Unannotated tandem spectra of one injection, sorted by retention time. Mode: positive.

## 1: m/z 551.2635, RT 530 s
{"data": [[115.963,0.04],[177.054,0.06],[325.167,0.03],[375.288,0.03],[389.291,0.03],[393.202,0.04],[407.220,0.06],[408.227,0.04],[421.207,0.03],[435.226,0.05],[436.229,0.05],[437.239,0.03],[449.225,0.04],[450.232,0.04],[451.256,0.08],[463.242,0.03],[495.275,0.06],[523.276,0.14],[524.269,0.06],[524.303,0.06],[528.495,0.03],[551.265,1.00]]}

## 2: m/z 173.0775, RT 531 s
{"data": [[85.101,0.11],[131.949,0.17],[173.078,1.00]]}

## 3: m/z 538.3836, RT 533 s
{"data": [[104.104,0.14],[106.048,0.14],[142.026,0.25],[155.011,0.15],[173.023,0.12],[184.073,1.00],[185.075,0.15],[261.952,0.09],[313.275,0.14],[339.312,0.12],[341.269,0.11],[355.328,0.20],[368.329,0.12],[452.215,0.10],[497.309,0.12],[522.392,0.09],[531.729,0.09],[535.290,0.09],[535.325,0.12],[536.306,0.14],[536.417,0.14],[538.388,0.89]]}

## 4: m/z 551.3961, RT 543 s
{"data": [[81.070,0.14],[131.001,0.15],[149.013,0.14],[166.051,0.09],[179.075,0.09],[197.119,0.18],[206.101,0.07],[206.123,0.27],[243.142,0.27],[263.240,0.08],[308.264,0.06],[337.206,0.27],[338.207,0.17],[370.772,0.08],[374.201,0.08],[374.258,1.00],[374.764,0.36],[375.259,0.27],[533.324,0.07],[548.292,0.07],[549.372,0.08],[551.399,0.13]]}

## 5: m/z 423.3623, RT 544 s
{"data": [[83.088,0.11],[95.083,0.13],[98.984,0.16],[119.086,0.37],[121.102,0.11],[133.084,0.11],[155.013,0.21],[161.135,0.22],[165.092,0.11],[173.022,0.14],[176.157,0.13],[183.044,0.66],[183.112,0.13],[191.178,0.12],[201.166,0.17],[203.178,0.15],[219.174,0.16],[227.073,0.11],[233.193,0.15],[250.846,0.12],[405.349,0.27],[423.368,1.00]]}

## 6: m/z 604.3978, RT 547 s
{"data": [[75.045,0.05],[101.067,0.06],[173.020,0.05],[198.052,0.10],[215.143,0.07],[216.065,1.00],[217.063,0.06],[221.064,0.06],[257.092,0.06],[263.164,0.06],[274.099,0.06],[286.154,0.05],[306.073,0.08],[353.146,0.07],[409.174,0.05],[410.747,0.07],[425.284,0.06],[428.781,0.06],[432.198,0.06],[540.404,0.07],[579.277,0.09],[601.333,0.06]]}

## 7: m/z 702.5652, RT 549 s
{"data": [[184.070,0.08],[348.287,1.00],[349.292,0.15],[377.266,0.46],[378.269,0.08]]}

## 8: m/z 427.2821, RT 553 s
{"data": [[109.098,0.13],[123.114,0.12],[182.102,0.09],[189.017,0.07],[193.082,0.08],[193.136,0.07],[205.158,0.07],[208.149,0.11],[234.163,0.08],[271.085,0.08],[271.108,0.13],[286.330,0.08],[321.306,0.08],[357.767,0.07],[366.206,0.10],[369.233,0.08],[370.280,0.08],[407.786,0.10],[424.365,0.19],[425.284,0.10],[425.360,0.15],[427.281,1.00]]}

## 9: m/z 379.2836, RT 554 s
{"data": [[95.079,0.06],[105.071,0.07],[123.043,0.63],[125.136,0.08],[135.114,0.08],[137.062,0.06],[149.055,0.07],[163.073,0.07],[179.986,0.07],[189.124,0.11],[213.021,0.06],[278.088,0.07],[306.254,0.07],[317.178,0.10],[324.905,0.09],[333.241,1.00],[334.244,0.41],[335.255,0.09],[336.196,0.08],[341.169,0.06],[361.276,0.08],[377.267,0.31]]}

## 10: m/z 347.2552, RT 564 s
{"data": [[79.052,0.09],[123.082,0.05],[137.057,0.10],[157.086,0.05],[189.160,0.05],[197.988,0.05],[210.128,0.05],[220.023,0.07],[244.061,0.05],[259.223,0.07],[263.163,0.06],[271.972,0.05],[285.271,0.06],[322.683,0.07],[323.158,0.10],[345.171,0.12],[347.255,1.00]]}

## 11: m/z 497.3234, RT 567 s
{"data": [[98.986,0.29],[111.115,0.08],[136.128,0.05],[137.003,0.09],[155.009,1.00],[156.012,0.10],[163.910,0.06],[173.019,0.37],[191.102,0.06],[229.047,0.57],[230.051,0.12],[235.827,0.06],[253.115,0.06],[267.272,0.05],[325.308,0.09],[423.284,0.10],[439.366,0.06],[477.312,0.06],[484.306,0.06],[495.319,0.07],[495.354,0.07],[497.319,0.48]]}

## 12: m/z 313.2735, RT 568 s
{"data": [[83.091,0.08],[85.103,0.08],[87.047,0.09],[95.082,0.08],[97.062,0.08],[99.120,0.08],[105.051,0.08],[112.993,0.08],[113.129,0.09],[139.110,0.16],[153.157,0.07],[171.105,0.09],[184.168,0.12],[189.089,0.10],[203.058,0.10],[209.136,0.09],[257.240,0.14],[265.205,0.08],[288.685,0.09],[297.193,0.08],[311.313,0.13],[313.277,1.00]]}

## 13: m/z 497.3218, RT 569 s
{"data": [[75.043,0.08],[87.043,0.04],[98.984,0.22],[113.132,0.04],[155.010,1.00],[173.019,0.27],[179.813,0.03],[229.048,0.50],[230.043,0.03],[242.282,0.03],[249.252,0.04],[325.313,0.06],[395.287,0.03],[423.286,0.14],[453.329,0.10],[455.357,0.03],[478.363,0.10],[479.367,0.04],[494.347,0.04],[494.407,0.03],[495.345,0.20],[497.325,0.88]]}

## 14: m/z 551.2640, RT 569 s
{"data": [[95.088,0.06],[109.096,0.06],[142.028,0.16],[184.070,0.10],[283.261,0.05],[299.058,0.07],[350.187,0.05],[406.174,0.06],[408.233,0.10],[409.226,0.07],[423.252,0.09],[423.762,0.07],[435.228,0.06],[463.214,0.09],[495.286,0.06],[496.884,0.06],[523.267,0.11],[524.274,0.07],[526.282,0.07],[526.475,0.07],[549.263,0.14],[551.267,1.00]]}

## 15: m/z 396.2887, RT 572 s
{"data": [[81.068,0.08],[95.087,0.08],[97.065,0.08],[107.084,0.08],[109.098,0.08],[115.055,0.08],[123.044,0.17],[125.095,0.07],[130.075,0.08],[147.079,0.08],[156.078,0.10],[160.118,0.09],[163.110,0.07],[180.900,0.11],[191.102,0.08],[201.003,0.08],[244.100,0.07],[278.281,0.08],[306.280,0.09],[332.655,0.12],[376.323,0.15],[396.289,1.00]]}

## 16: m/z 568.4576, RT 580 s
{"data": [[123.115,0.10],[145.052,0.03],[147.118,0.02],[177.159,0.03],[179.149,0.03],[184.082,0.03],[201.161,0.03],[215.125,0.03],[311.295,0.30],[312.296,0.06],[328.317,0.04],[336.339,0.02],[368.286,0.03],[368.354,0.67],[369.354,0.17],[370.270,0.02],[376.272,0.04],[387.764,0.02],[394.373,0.04],[423.361,0.05],[440.128,0.02],[568.455,1.00]]}

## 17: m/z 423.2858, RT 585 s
{"data": [[75.047,0.04],[83.085,0.06],[89.062,0.05],[98.981,0.11],[99.115,0.08],[127.014,0.06],[149.015,0.04],[149.113,0.04],[155.010,0.63],[156.015,0.04],[177.162,0.04],[183.040,1.00],[184.042,0.05],[201.165,0.06],[221.225,0.05],[261.253,0.07],[283.043,0.04],[297.272,0.06],[298.176,0.04],[343.194,0.04],[362.173,0.10],[423.283,0.34]]}

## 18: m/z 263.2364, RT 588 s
{"data": [[81.072,0.10],[93.069,0.21],[94.073,0.09],[95.083,0.13],[97.099,0.17],[105.073,0.09],[109.102,0.18],[119.088,0.13],[121.097,0.10],[122.094,0.10],[123.115,0.09],[135.121,0.11],[147.115,0.16],[149.125,0.19],[160.121,0.08],[161.131,0.15],[175.146,0.11],[204.074,0.08],[221.184,0.09],[245.225,0.41],[246.227,0.12],[263.234,1.00]]}

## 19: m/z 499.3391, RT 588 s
{"data": [[90.976,0.01],[109.102,0.01],[140.069,0.01],[155.015,0.01],[217.198,0.01],[261.016,0.01],[337.247,0.01],[372.221,0.04],[442.303,0.01],[462.271,0.01],[463.268,0.01],[473.996,0.01],[479.390,0.02],[480.396,0.01],[484.318,0.03],[485.307,0.03],[486.312,0.02],[496.279,0.01],[497.229,0.03],[497.280,0.10],[497.349,0.06],[499.340,1.00]]}

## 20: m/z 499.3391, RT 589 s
{"data": [[89.059,0.02],[140.069,0.08],[184.070,0.02],[218.118,0.03],[219.121,0.02],[242.116,0.04],[296.166,0.02],[337.253,0.02],[358.207,0.03],[372.224,0.10],[441.216,0.09],[442.209,0.03],[480.271,0.02],[481.328,0.03],[482.328,0.02],[484.308,0.11],[486.128,0.02],[496.291,0.02],[496.340,0.03],[497.278,0.32],[497.348,0.04],[499.339,1.00]]}

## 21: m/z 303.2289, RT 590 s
{"data": [[95.081,0.05],[99.081,0.06],[111.087,0.10],[112.969,0.04],[123.077,0.09],[151.152,0.12],[165.090,0.05],[185.095,0.04],[194.047,0.04],[204.859,0.06],[208.186,0.06],[241.194,0.08],[257.096,0.05],[269.231,0.08],[284.260,0.05],[301.107,0.05],[303.232,1.00]]}

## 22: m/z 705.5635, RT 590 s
{"data": [[184.074,0.10],[345.240,0.10],[346.241,0.04],[349.270,1.00],[350.275,0.22],[351.283,0.03],[379.282,0.13],[703.573,0.03]]}

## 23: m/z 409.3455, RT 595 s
{"data": [[101.056,0.07],[110.107,0.08],[135.113,0.12],[139.111,0.15],[140.061,0.08],[149.130,0.07],[163.148,0.07],[165.164,0.15],[175.153,0.08],[177.160,0.10],[197.131,0.12],[203.141,0.09],[245.189,0.13],[246.756,0.09],[255.205,0.07],[259.207,0.07],[264.259,0.10],[339.272,0.12],[340.270,0.11],[387.225,0.07],[407.338,0.07],[409.343,1.00]]}

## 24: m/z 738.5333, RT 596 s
{"data": [[126.023,0.68],[149.133,0.10],[159.117,0.12],[161.133,0.11],[173.135,0.09],[184.070,0.09],[208.066,0.09],[213.163,0.14],[319.245,0.08],[337.251,0.30],[355.265,0.22],[356.266,0.15],[462.267,0.55],[480.227,0.11],[480.276,1.00],[481.282,0.16],[482.280,0.09],[483.283,0.07],[498.287,0.62],[499.291,0.09],[500.291,0.07],[735.577,0.08]]}

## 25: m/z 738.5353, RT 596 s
{"data": [[126.021,0.58],[128.018,0.07],[161.128,0.09],[171.138,0.06],[175.147,0.06],[184.076,0.09],[208.065,0.10],[211.151,0.06],[213.162,0.09],[320.243,0.07],[337.251,0.14],[338.257,0.09],[355.263,0.19],[427.351,0.06],[462.269,0.34],[463.271,0.19],[480.276,1.00],[481.278,0.25],[482.285,0.09],[498.292,0.41],[552.533,0.07],[736.493,0.07]]}

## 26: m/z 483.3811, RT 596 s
{"data": [[132.089,0.06],[137.058,0.05],[187.147,0.06],[213.131,0.05],[226.156,0.04],[280.896,0.04],[360.330,0.04],[409.297,0.06],[409.346,0.12],[427.356,0.11],[453.367,0.08],[463.460,0.05],[464.411,0.04],[465.229,0.04],[475.331,0.04],[480.276,0.04],[480.342,0.05],[480.384,0.05],[481.302,0.10],[481.365,0.52],[481.424,0.04],[483.381,1.00]]}

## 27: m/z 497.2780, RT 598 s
{"data": [[81.066,0.11],[98.101,0.11],[123.112,0.13],[125.095,0.09],[128.015,0.09],[133.104,0.11],[159.120,0.10],[171.137,0.11],[172.135,0.09],[178.166,0.10],[201.175,0.09],[207.013,0.17],[244.162,0.09],[327.295,0.17],[337.254,0.10],[355.259,0.12],[437.336,0.14],[458.365,0.10],[462.267,0.12],[468.022,0.11],[480.280,0.15],[497.283,1.00]]}

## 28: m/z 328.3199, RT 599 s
{"data": [[97.100,1.00],[98.102,0.47],[114.026,0.47],[121.065,0.30],[133.104,0.32],[173.138,0.53],[207.123,0.30],[239.235,0.47],[247.086,0.30],[257.153,0.40],[265.107,0.26],[306.191,0.42],[310.303,0.55],[311.293,0.40],[326.302,0.43],[326.387,0.36]]}

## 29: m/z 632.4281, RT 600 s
{"data": [[133.102,0.02],[137.061,0.09],[138.068,0.02],[149.132,0.03],[173.018,0.02],[198.054,0.06],[216.064,1.00],[217.063,0.03],[417.369,0.04],[427.370,0.02],[429.090,0.02],[609.286,0.02],[630.470,0.03],[632.427,0.13]]}

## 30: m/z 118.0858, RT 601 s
{"data": [[116.970,0.14],[117.067,0.10],[117.103,0.11],[117.959,0.07],[117.977,0.14],[118.087,1.00],[118.117,0.13]]}

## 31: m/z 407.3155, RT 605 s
{"data": [[81.070,0.06],[83.085,0.04],[105.074,0.05],[111.042,0.04],[122.096,0.04],[123.043,1.00],[123.119,0.08],[124.046,0.13],[125.059,0.04],[151.079,0.05],[159.117,0.05],[195.116,0.04],[249.185,0.06],[250.850,0.04],[285.230,0.04],[299.220,0.05],[333.275,0.18],[361.271,0.94],[362.274,0.25],[384.806,0.05],[389.307,0.07],[407.312,0.75]]}

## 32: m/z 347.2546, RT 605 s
{"data": [[87.045,0.05],[123.046,0.11],[189.004,0.04],[195.115,0.06],[206.162,0.04],[218.154,0.04],[221.002,0.05],[259.170,0.03],[261.055,0.03],[273.148,0.05],[297.067,0.06],[307.100,0.05],[332.215,0.06],[345.240,0.29],[347.256,1.00]]}

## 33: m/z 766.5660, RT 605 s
{"data": [[126.021,0.45],[135.077,0.07],[137.095,0.08],[159.116,0.10],[161.133,0.15],[184.073,0.13],[208.057,0.09],[231.173,0.08],[271.206,0.09],[319.234,0.09],[337.255,0.35],[355.261,0.23],[357.272,0.07],[462.266,0.44],[463.277,0.09],[464.283,0.07],[480.272,1.00],[481.277,0.18],[482.285,0.09],[498.287,0.29],[499.298,0.08],[763.615,0.13]]}

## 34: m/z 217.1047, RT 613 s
{"data": [[133.929,0.05],[171.027,0.10],[171.153,0.12],[217.105,1.00]]}

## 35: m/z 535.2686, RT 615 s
{"data": [[135.117,0.04],[142.024,0.17],[161.124,0.03],[183.048,0.03],[397.371,0.14],[404.193,0.04],[419.220,0.06],[433.238,0.05],[447.251,0.05],[448.221,0.05],[448.257,0.06],[461.237,0.05],[462.247,0.03],[463.292,0.04],[476.259,0.08],[507.277,0.05],[508.283,0.03],[532.259,0.02],[532.848,0.03],[533.241,0.03],[533.343,0.06],[535.272,1.00]]}

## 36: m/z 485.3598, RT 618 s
{"data": [[87.043,0.01],[123.043,0.01],[138.135,0.01],[141.166,0.01],[155.105,0.01],[181.088,0.01],[228.155,0.01],[239.239,0.03],[257.245,0.15],[275.260,0.04],[276.258,0.02],[289.141,0.01],[355.431,0.01],[441.355,0.01],[442.333,0.01],[482.326,0.01],[482.386,0.01],[483.306,0.02],[483.346,0.07],[483.376,0.05],[483.736,0.01],[485.360,1.00]]}

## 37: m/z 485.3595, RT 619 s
{"data": [[85.099,0.02],[86.103,0.01],[89.058,0.01],[95.085,0.01],[109.062,0.01],[109.100,0.01],[135.118,0.01],[183.047,0.01],[239.237,0.02],[257.246,0.12],[258.251,0.02],[275.256,0.05],[276.259,0.01],[319.216,0.01],[342.249,0.01],[393.204,0.01],[433.021,0.01],[482.365,0.01],[483.192,0.01],[483.347,0.01],[483.380,0.01],[485.359,1.00]]}

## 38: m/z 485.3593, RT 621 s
{"data": [[159.121,0.08],[165.093,0.11],[167.069,0.06],[173.131,0.04],[187.069,0.03],[239.238,0.09],[257.217,0.06],[257.249,0.14],[268.813,0.04],[289.998,0.04],[329.283,0.04],[341.315,0.04],[346.960,0.04],[392.790,0.04],[405.719,0.04],[440.249,0.04],[470.099,0.04],[482.214,0.04],[482.423,0.05],[483.295,0.05],[483.337,0.05],[485.361,1.00]]}

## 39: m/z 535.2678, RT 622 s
{"data": [[142.025,0.03],[405.205,0.06],[406.213,0.02],[407.221,0.02],[419.225,0.05],[420.228,0.03],[421.236,0.03],[433.203,0.05],[433.239,0.02],[434.244,0.03],[435.254,0.08],[436.260,0.04],[437.262,0.02],[447.220,0.13],[448.221,0.03],[448.261,0.01],[449.230,0.04],[463.290,0.02],[507.276,0.05],[508.257,0.02],[533.254,0.04],[535.270,1.00]]}

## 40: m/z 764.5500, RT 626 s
{"data": [[121.102,0.08],[125.002,0.16],[126.021,0.40],[147.118,0.08],[149.104,0.09],[173.133,0.07],[184.072,1.00],[199.145,0.07],[319.242,0.13],[320.246,0.07],[337.255,0.42],[337.699,0.08],[355.263,0.18],[462.264,0.43],[463.272,0.13],[480.279,0.97],[481.274,0.24],[482.283,0.09],[498.289,0.51],[499.297,0.07],[761.528,0.11],[761.582,0.21]]}

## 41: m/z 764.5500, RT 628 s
{"data": [[126.020,0.35],[135.117,0.07],[161.133,0.09],[177.124,0.07],[184.073,1.00],[205.093,0.10],[337.254,0.32],[355.261,0.38],[356.262,0.06],[405.311,0.08],[406.327,0.23],[407.332,0.11],[433.231,0.07],[462.264,0.29],[480.280,0.94],[481.274,0.14],[498.289,0.30],[499.293,0.16],[760.587,0.12],[761.483,0.15],[761.578,0.26],[762.579,0.10]]}

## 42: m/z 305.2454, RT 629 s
{"data": [[87.043,0.09],[103.117,0.18],[113.131,0.13],[169.122,0.07],[175.111,0.10],[181.103,0.08],[230.078,0.10],[234.902,0.09],[305.243,1.00]]}

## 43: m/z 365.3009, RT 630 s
{"data": [[164.063,0.03],[193.118,0.07],[237.056,0.02],[254.164,0.02],[302.132,0.03],[317.126,0.02],[319.215,0.04],[332.254,0.03],[340.224,0.03],[340.901,0.03],[363.175,0.04],[363.222,0.05],[363.288,1.00],[363.377,0.02],[365.301,0.55]]}

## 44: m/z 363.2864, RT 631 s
{"data": [[77.079,0.02],[89.060,0.01],[99.107,0.01],[109.101,0.01],[141.163,0.01],[178.977,0.01],[192.977,0.01],[198.051,0.01],[198.999,0.01],[240.993,0.01],[259.172,0.01],[275.200,0.01],[319.054,0.01],[320.300,0.01],[339.229,0.02],[346.313,0.01],[357.723,0.02],[361.134,0.01],[361.180,0.01],[361.225,0.01],[361.299,0.02],[363.286,1.00]]}

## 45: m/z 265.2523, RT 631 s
{"data": [[85.062,0.14],[93.069,0.11],[105.955,0.12],[109.103,0.11],[151.147,0.10],[163.149,0.13],[165.094,0.09],[176.069,0.09],[205.187,0.11],[226.249,0.10],[245.017,0.08],[245.171,0.05],[247.244,0.46],[265.254,1.00]]}

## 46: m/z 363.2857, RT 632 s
{"data": [[96.055,0.03],[112.969,0.03],[144.063,0.03],[158.996,0.03],[183.067,0.04],[236.988,0.02],[273.159,0.02],[279.086,0.03],[279.286,0.03],[327.004,0.03],[338.301,0.04],[339.224,0.06],[348.298,0.02],[351.894,0.03],[352.189,0.04],[353.700,0.03],[353.789,0.03],[357.227,0.02],[361.180,0.03],[361.256,0.05],[361.309,0.05],[363.284,1.00]]}

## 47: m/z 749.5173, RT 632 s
{"data": [[101.101,0.07],[107.083,0.06],[113.072,0.06],[129.075,0.06],[161.100,0.06],[184.074,0.47],[185.075,0.07],[185.136,0.06],[284.156,0.11],[285.165,0.11],[312.196,0.06],[337.237,0.06],[362.885,0.06],[392.292,0.07],[435.273,0.20],[645.366,0.06],[717.953,0.06],[728.515,0.06],[746.505,0.07],[746.607,0.08],[747.507,0.09],[749.516,1.00]]}

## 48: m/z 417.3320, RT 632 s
{"data": [[80.946,0.08],[97.101,0.10],[108.890,0.09],[116.064,0.09],[123.043,1.00],[137.058,0.22],[151.077,0.19],[161.014,0.10],[199.146,0.10],[239.142,0.10],[249.185,0.08],[255.211,0.14],[256.232,0.08],[273.220,0.15],[311.262,0.09],[318.158,0.09],[373.264,0.09],[402.112,0.11],[403.358,0.36],[404.319,0.14],[415.329,0.08],[417.337,0.58]]}

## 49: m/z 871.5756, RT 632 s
{"data": [[106.088,0.09],[109.063,0.07],[137.133,0.07],[151.078,0.07],[160.089,0.08],[176.054,0.07],[184.084,0.08],[189.161,0.08],[195.115,0.07],[385.273,0.34],[386.279,0.15],[460.222,0.12],[461.225,0.10],[531.241,0.08],[533.262,0.38],[534.256,0.19],[592.267,0.31],[593.274,1.00],[594.271,0.25],[595.293,0.13],[861.294,0.08],[871.575,1.00]]}

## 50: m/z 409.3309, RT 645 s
{"data": [[85.101,0.89],[113.132,0.26],[127.145,0.29],[151.075,0.95],[163.074,0.35],[165.089,0.54],[177.091,0.85],[179.107,0.42],[191.104,0.65],[205.127,0.35],[209.119,0.35],[223.133,0.27],[237.149,0.32],[251.164,0.50],[265.179,0.54],[275.205,0.31],[279.195,0.52],[293.206,0.25],[307.224,0.42],[321.244,0.33],[391.319,0.37],[409.336,1.00]]}

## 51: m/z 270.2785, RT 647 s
{"data": [[83.088,0.09],[97.100,0.06],[103.078,0.10],[104.079,0.10],[113.024,0.08],[121.086,0.06],[159.136,0.06],[186.926,0.08],[247.891,0.05],[251.199,0.16],[254.141,0.06],[270.277,1.00]]}

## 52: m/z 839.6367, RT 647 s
{"data": [[184.074,0.02],[409.334,0.05],[410.329,0.04],[431.312,1.00],[432.314,0.28],[433.316,0.04],[839.640,0.12]]}

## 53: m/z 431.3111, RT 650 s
{"data": [[87.041,0.15],[151.073,0.37],[155.085,0.13],[163.000,0.13],[164.982,0.15],[173.096,0.15],[176.108,0.19],[177.095,0.20],[179.104,0.13],[184.069,0.17],[188.094,0.19],[205.120,0.13],[216.133,0.51],[231.142,0.37],[239.135,0.15],[273.114,0.15],[303.149,0.14],[313.204,0.18],[375.207,0.65],[377.225,0.14],[418.259,0.30],[431.314,1.00]]}

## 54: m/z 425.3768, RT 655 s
{"data": [[109.101,0.29],[121.097,0.35],[123.108,0.16],[123.122,0.20],[133.100,0.17],[135.109,0.20],[139.141,0.19],[147.116,0.17],[161.130,0.20],[163.147,0.22],[165.128,0.19],[165.165,0.16],[177.160,0.34],[191.107,0.23],[201.128,0.17],[203.178,0.19],[229.196,0.15],[287.268,0.16],[368.335,0.15],[407.367,0.27],[409.330,0.22],[425.374,1.00]]}

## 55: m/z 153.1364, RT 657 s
{"data": [[119.972,0.12],[128.973,0.10],[135.036,0.09],[153.138,1.00]]}

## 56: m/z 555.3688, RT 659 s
{"data": [[131.067,0.14],[139.111,0.14],[167.075,0.16],[169.085,0.17],[170.086,0.16],[170.153,0.26],[191.063,0.16],[197.082,1.00],[199.077,0.16],[217.753,0.21],[233.033,0.14],[235.097,0.16],[301.179,0.14],[439.335,0.20],[520.387,0.16],[537.349,0.15],[538.421,0.14],[552.380,0.15],[553.351,0.15],[553.760,0.25],[553.832,0.15],[555.369,0.52]]}

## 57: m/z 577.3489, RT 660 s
{"data": [[83.081,0.08],[132.979,0.06],[133.103,0.07],[135.118,0.10],[147.044,0.10],[149.131,0.06],[154.083,0.07],[194.983,0.06],[197.081,0.09],[217.158,0.07],[255.225,0.09],[261.216,0.07],[316.197,0.10],[327.123,0.08],[384.380,0.08],[395.366,0.18],[529.293,0.09],[546.440,0.06],[557.478,0.07],[574.466,0.17],[575.503,0.08],[577.351,1.00]]}

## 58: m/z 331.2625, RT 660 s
{"data": [[79.050,0.10],[119.085,0.15],[133.106,0.13],[135.121,0.21],[145.099,0.19],[147.072,0.10],[157.099,0.15],[159.117,0.14],[170.036,0.10],[175.150,0.11],[176.157,0.10],[185.125,0.10],[187.143,0.14],[190.119,0.11],[197.130,0.15],[204.141,0.11],[223.164,0.10],[243.210,0.12],[267.225,0.12],[285.229,0.18],[315.082,0.13],[331.260,1.00]]}

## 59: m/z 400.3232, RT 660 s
{"data": [[83.087,0.07],[88.074,0.06],[93.068,0.06],[101.064,0.07],[117.961,0.05],[129.079,0.07],[182.977,0.06],[184.131,0.05],[189.162,0.07],[193.123,0.07],[212.957,0.06],[215.135,0.07],[256.989,0.06],[274.099,0.07],[285.260,0.32],[286.272,0.08],[314.274,0.05],[325.296,0.09],[336.790,0.09],[362.344,0.06],[398.425,0.07],[400.326,1.00]]}

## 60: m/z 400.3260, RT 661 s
{"data": [[83.086,0.05],[88.078,0.04],[101.041,0.05],[109.102,0.06],[111.115,0.04],[125.061,0.04],[161.138,0.10],[165.023,0.05],[171.136,0.05],[197.128,0.07],[200.152,0.04],[229.160,0.05],[238.983,0.04],[239.173,0.05],[247.243,0.05],[259.241,0.05],[272.950,0.04],[276.029,0.04],[285.255,0.15],[383.327,0.06],[384.326,0.07],[400.323,1.00]]}

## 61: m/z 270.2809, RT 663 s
{"data": [[83.087,0.20],[85.099,0.09],[125.130,0.15],[131.088,0.13],[155.164,0.08],[163.150,0.10],[200.204,0.11],[203.879,0.11],[226.250,0.09],[270.278,1.00]]}

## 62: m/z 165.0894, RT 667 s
{"data": [[117.063,0.10],[119.083,0.05],[120.082,0.06],[121.063,0.05],[122.071,0.13],[124.087,0.08],[137.098,0.13],[145.961,0.04],[165.091,1.00]]}

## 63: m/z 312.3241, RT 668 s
{"data": [[83.086,0.07],[109.101,0.15],[123.040,0.06],[125.097,0.06],[128.108,0.05],[131.089,0.06],[182.042,0.05],[212.242,0.06],[213.240,0.08],[214.166,0.05],[237.117,0.06],[251.128,0.06],[253.104,0.04],[256.227,0.06],[256.271,0.05],[270.276,0.13],[275.091,0.05],[276.093,0.06],[289.016,0.07],[304.702,0.07],[310.307,0.07],[312.325,1.00]]}

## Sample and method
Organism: Mus musculus
Acquired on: maXis
Health: autism spectrum disorder model
Project: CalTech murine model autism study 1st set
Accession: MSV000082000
